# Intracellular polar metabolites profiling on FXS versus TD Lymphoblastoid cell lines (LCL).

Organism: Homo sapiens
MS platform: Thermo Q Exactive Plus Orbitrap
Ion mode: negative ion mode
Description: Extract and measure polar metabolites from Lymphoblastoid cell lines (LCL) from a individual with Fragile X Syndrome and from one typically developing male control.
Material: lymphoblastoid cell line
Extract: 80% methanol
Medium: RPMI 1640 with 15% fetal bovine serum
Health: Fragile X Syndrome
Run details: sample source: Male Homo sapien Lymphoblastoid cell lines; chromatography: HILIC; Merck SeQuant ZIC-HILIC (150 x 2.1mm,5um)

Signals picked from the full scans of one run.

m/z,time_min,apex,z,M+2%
146.024,8.22,4.6e4,-,-
80.964,8.24,2.9e5,-,-
125.003,8.24,2.3e5,-,-
134.046,8.24,1.7e5,-,-
167.996,8.24,1.4e5,-,-
128.053,8.24,8.0e4,-,-
125.899,8.24,7.6e4,-,-
163.999,8.24,7.5e4,-,-
624.067,8.24,6.0e4,1,24
126.018,8.24,5.4e4,-,-
133.065,8.24,4.3e4,-,-
499.052,8.25,1.8e5,1,15
257.078,8.25,1.2e5,1,-
159.067,8.27,4.0e5,-,-
105.045,8.27,3.3e5,-,-
150.066,8.27,3.2e5,-,-
108.019,8.27,2.9e5,-,-
147.067,8.27,2.6e5,-,-
173.045,8.27,2.5e5,-,-
123.055,8.27,2.3e5,-,-
160.051,8.27,2.2e5,-,-
187.061,8.27,2.2e5,-,-
144.056,8.27,1.9e5,-,-
116.034,8.27,1.6e5,-,-
134.071,8.27,1.4e5,-,-
122.019,8.27,1.4e5,-,-
140.045,8.27,1.2e5,-,-
200.093,8.27,1.1e5,-,-
521.035,8.27,9.6e4,-,-
162.077,8.27,9.2e4,-,-
199.073,8.27,9.2e4,-,-
151.050,8.27,7.9e4,-,-
165.077,8.27,7.9e4,-,-
199.062,8.27,7.5e4,-,-
149.986,8.27,6.6e4,-,-
183.138,8.27,6.3e4,-,-
115.050,8.27,6.2e4,-,-
155.070,8.27,6.0e4,-,-
119.060,8.27,6.0e4,-,-
158.071,8.27,5.4e4,-,-
127.005,8.27,5.4e4,-,-
170.081,8.27,4.7e4,-,-
230.068,8.27,4.5e4,-,-
267.100,8.29,4.9e4,-,-
214.048,8.29,3.9e4,-,-
265.121,8.29,3.9e4,-,-
396.006,8.31,1.4e5,1,28
418.001,8.31,7.2e4,-,-
199.133,8.31,5.2e4,-,-
299.098,8.31,4.4e4,-,-
313.071,8.31,4.2e4,-,-
95.024,8.34,2.8e5,-,-
138.066,8.34,1.9e5,-,-
150.030,8.34,1.4e5,-,-
144.066,8.34,9.8e4,-,-
132.042,8.34,6.3e4,-,-
249.055,8.34,5.1e4,-,-
98.973,8.34,5.1e4,-,-
122.067,8.34,4.7e4,-,-
543.002,8.34,4.3e4,-,-
159.127,8.34,4.1e4,-,-
425.040,8.34,3.8e4,-,-
341.109,8.34,3.1e5,1,3
487.179,8.34,6.3e4,1,-
75.007,8.36,4.1e5,-,-
147.067,8.36,3.1e5,-,-
93.008,8.36,2.8e5,-,-
173.082,8.36,2.1e5,-,-
119.024,8.36,2.0e5,-,-
152.045,8.36,1.6e5,-,-
278.043,8.36,1.5e5,1,-
122.028,8.36,1.5e5,-,-
228.089,8.36,1.1e5,-,-
239.105,8.36,9.2e4,-,-
226.073,8.36,8.4e4,-,-
159.030,8.36,7.4e4,-,-
185.046,8.36,6.9e4,-,-
253.084,8.36,6.3e4,-,-
213.077,8.36,6.3e4,-,-
97.972,8.36,5.4e4,-,-
269.116,8.36,5.4e4,-,-
259.095,8.36,5.4e4,-,-
221.067,8.36,5.2e4,-,-
252.100,8.36,5.2e4,-,-
167.107,8.36,4.6e4,-,-
222.078,8.36,4.5e4,-,-
271.095,8.36,4.0e4,-,-
249.089,8.36,3.7e4,-,-
231.062,8.37,2.9e5,-,-
130.086,8.39,3.3e5,-,-
377.086,8.39,2.7e5,1,41
404.105,8.39,1.9e5,1,-
99.044,8.39,1.8e5,-,-
473.163,8.39,1.5e5,1,-
124.028,8.39,1.2e5,-,-
153.028,8.39,9.6e4,-,-
364.092,8.39,5.6e4,-,-
475.056,8.39,5.3e4,-,-
170.045,8.39,5.3e4,-,-
221.154,8.39,5.0e4,-,-
